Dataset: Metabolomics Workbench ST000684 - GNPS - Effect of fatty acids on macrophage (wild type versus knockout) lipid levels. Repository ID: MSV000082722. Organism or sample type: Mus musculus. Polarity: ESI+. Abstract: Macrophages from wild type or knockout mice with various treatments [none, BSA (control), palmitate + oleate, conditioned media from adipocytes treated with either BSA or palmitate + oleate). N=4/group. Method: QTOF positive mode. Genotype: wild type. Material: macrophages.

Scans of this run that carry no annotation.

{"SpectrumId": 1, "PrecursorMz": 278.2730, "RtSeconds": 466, "mzs": [93.0334,98.9770,121.0295,149.0228,158.0109,159.0312,205.0860,218.0346,218.0679,261.2426], "intensities": [2,3,4,100,8,1,14,1,1,3]}

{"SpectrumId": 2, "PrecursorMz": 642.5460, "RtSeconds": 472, "mzs": [117.0713,240.2707,293.2244,385.2749,533.4670,607.4998,607.5277,625.5258,642.5407], "intensities": [1,7,3,100,1,2,2,11,69]}

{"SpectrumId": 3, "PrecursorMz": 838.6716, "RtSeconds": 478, "mzs": [184.0733,264.2690,633.6475,640.6211,652.5356,653.5516,654.5642,655.6273,657.6434,658.6452,697.5997,697.6248,761.5190,779.5658,779.6124,780.5823,820.6951,838.6741], "intensities": [7,1,1,1,1,36,1,2,1,4,1,1,1,1,3,1,9,100]}

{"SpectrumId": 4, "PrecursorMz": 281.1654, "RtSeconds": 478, "mzs": [57.0717,84.0812,121.0291,122.0343,123.0329,127.0908,149.0231,150.0261,151.0282,205.0860,206.0889,207.0909,281.1646], "intensities": [1,1,4,4,2,1,53,85,100,4,9,16,21]}

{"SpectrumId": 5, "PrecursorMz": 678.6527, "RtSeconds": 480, "mzs": [59.0628,563.5099,563.5422,580.5270,602.5882,602.6259,620.5979,660.5834,660.6321,661.4558,661.4948,661.5360,661.5923,678.6480], "intensities": [9,1,1,3,3,1,1,1,1,1,1,1,1,100]}

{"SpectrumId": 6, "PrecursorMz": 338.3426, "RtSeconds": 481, "mzs": [55.0583,57.0347,59.0624,60.0656,60.0834,83.0871,88.1126,97.1004,101.0638,121.1029,128.1002,134.0896,135.1156,149.0212,169.1031,170.0926,171.0708,171.1354,195.1236,205.0897,212.1286,237.1301,238.1527,255.1514,265.2383,268.2638,279.1609,280.1025,280.1429,296.1814,303.3019,320.2401,321.1551,321.1867,321.3151,338.3441], "intensities": [2,2,62,7,21,3,3,3,2,3,2,2,2,10,2,2,2,2,2,4,4,4,2,2,2,3,7,5,2,2,2,5,3,3,7,100]}

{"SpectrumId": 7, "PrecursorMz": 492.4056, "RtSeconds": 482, "mzs": [60.0840,88.1090,101.1054,102.1284,129.0524,149.0223,197.1279,251.0504,306.1347,307.1154,363.1699,363.1944,383.0195,391.2753,391.2914,397.0881,410.4279,410.4493,411.0975,419.2199,419.2417,419.2595,457.2838,457.3172,475.1805,475.2761,475.2991,475.3300,492.4042], "intensities": [5,2,6,100,1,2,2,9,2,7,14,1,2,5,5,2,2,1,6,2,8,3,2,2,4,5,13,4,43]}

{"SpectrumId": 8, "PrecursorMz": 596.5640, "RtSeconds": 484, "mzs": [81.0725,83.0885,109.1023,123.1192,137.1239,149.1376,219.2142,237.2206,263.2394,264.2737,265.2474,284.2975,302.3018,307.2972,311.2559,312.3267,313.2767,337.2758,339.2860,449.4001,507.5161,561.4683,561.5302,566.8983,578.5088,578.5914,579.4507,579.5357,579.5886], "intensities": [1,1,2,2,1,2,3,3,6,2,2,4,1,2,25,7,32,39,5,1,1,2,100,2,3,29,3,87,1]}

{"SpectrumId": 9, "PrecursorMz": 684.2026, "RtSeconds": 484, "mzs": [73.0477,147.0660,207.0315,221.0842,266.9972,281.0516,295.1069,324.9842,341.0175,355.0686,400.9892,415.0428,429.0882,445.1267,474.9994,489.0549,651.1348,682.0279,684.2046], "intensities": [1,1,3,5,2,3,1,1,16,10,2,1,28,1,1,1,1,1,100]}

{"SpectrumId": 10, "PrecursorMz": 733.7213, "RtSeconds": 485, "mzs": [88.1116,109.1023,184.0713,185.0727,262.2618,264.2553,313.2592,313.2800,314.2697,314.2877,341.3056,364.2752,365.2631,369.3385,370.3366,420.3260,421.3259,579.5356,592.5569,592.5802,628.5805,628.6075,629.6008,651.5567,733.7171], "intensities": [20,2,40,4,5,4,1,8,8,2,5,2,8,9,11,6,7,2,5,4,1,8,3,5,100]}

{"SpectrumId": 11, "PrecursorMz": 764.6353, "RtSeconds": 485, "mzs": [102.1276,184.0715,253.2570,327.2818,341.2993,465.3462,465.3685,467.3502,467.3697,467.3944,491.3788,493.3882,575.4985,578.5269,579.5332,580.5554,603.5779,623.4775,623.5131,649.5140,706.5193,747.5923], "intensities": [1,4,3,2,1,5,2,1,2,2,4,8,11,3,100,1,2,4,8,6,3,2]}

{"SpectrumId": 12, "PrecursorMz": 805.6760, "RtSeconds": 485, "mzs": [59.0623,143.1532,184.0723,185.0722,264.2668,283.2711,311.2941,386.2887,442.3992,606.5334,606.5720,619.5813,620.5587,620.5813,622.4655,664.6329,745.5913,745.6287,747.5866,747.6124,788.6442,796.5915,805.6804], "intensities": [1,2,9,3,2,2,4,1,4,3,3,3,12,10,3,2,8,4,6,1,4,2,100]}
